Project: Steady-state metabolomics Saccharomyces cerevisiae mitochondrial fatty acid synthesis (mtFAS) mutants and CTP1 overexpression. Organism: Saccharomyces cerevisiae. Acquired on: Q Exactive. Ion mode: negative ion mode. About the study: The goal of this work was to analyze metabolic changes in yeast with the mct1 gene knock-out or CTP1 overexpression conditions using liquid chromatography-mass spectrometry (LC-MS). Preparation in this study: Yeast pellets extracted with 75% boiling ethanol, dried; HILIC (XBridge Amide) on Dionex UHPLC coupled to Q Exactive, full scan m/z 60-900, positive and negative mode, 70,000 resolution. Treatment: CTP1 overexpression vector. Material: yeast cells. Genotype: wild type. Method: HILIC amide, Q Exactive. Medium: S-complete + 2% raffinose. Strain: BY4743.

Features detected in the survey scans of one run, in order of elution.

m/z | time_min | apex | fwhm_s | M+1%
219.099 | 8.23 | 7.4e6 | 7 | -
116.075 | 8.24 | 1.7e6 | 3 | 10
136.892 | 8.26 | 3.4e6 | 18 | -
129.050 | 8.26 | 1.7e6 | 11 | 6
113.025 | 8.27 | 2.2e6 | 4 | -
280.997 | 8.27 | 1.7e6 | 14 | 15
211.001 | 8.28 | 2.0e6 | 6 | 8
114.052 | 8.28 | 1.8e6 | 3 | -
283.105 | 8.29 | 1.9e6 | 6 | 13
173.093 | 8.30 | 5.8e6 | 7 | 11
253.131 | 8.30 | 5.3e6 | 11 | 13
111.020 | 8.30 | 1.7e6 | 4 | -
114.053 | 8.31 | 2.3e6 | 3 | -
106.041 | 8.32 | 6.9e6 | 1 | 6
135.046 | 8.32 | 2.0e6 | 10 | -
179.035 | 8.34 | 4.2e6 | 7 | 11
182.075 | 8.35 | 1.8e6 | 13 | -
269.070 | 8.35 | 1.7e6 | 8 | -
135.030 | 8.37 | 3.9e6 | 10 | -
196.059 | 8.37 | 1.6e6 | 17 | -
131.047 | 8.37 | 1.6e6 | 15 | -
113.061 | 8.37 | 1.4e6 | 20 | -
128.036 | 8.38 | 6.4e6 | 27 | -
217.048 | 8.38 | 3.8e6 | 13 | 10
251.101 | 8.38 | 3.4e6 | 12 | 13
175.072 | 8.38 | 2.3e6 | 12 | -
111.020 | 8.38 | 1.9e6 | 7 | -
113.025 | 8.38 | 3.7e6 | 8 | -
207.089 | 8.38 | 3.0e6 | 7 | -
294.119 | 8.38 | 2.0e6 | 13 | -
142.051 | 8.39 | 7.5e6 | 14 | -
217.030 | 8.39 | 2.6e6 | 19 | -
163.099 | 8.39 | 1.9e6 | 8 | -
267.075 | 8.39 | 2.3e6 | 13 | 13
106.041 | 8.41 | 7.7e6 | 1 | -
114.053 | 8.41 | 3.2e6 | 6 | -
109.041 | 8.41 | 1.3e6 | 4 | -
132.868 | 8.43 | 1.3e6 | 18 | -
89.025 | 8.45 | 6.5e6 | 12 | -
119.035 | 8.45 | 2.3e6 | 20 | 6
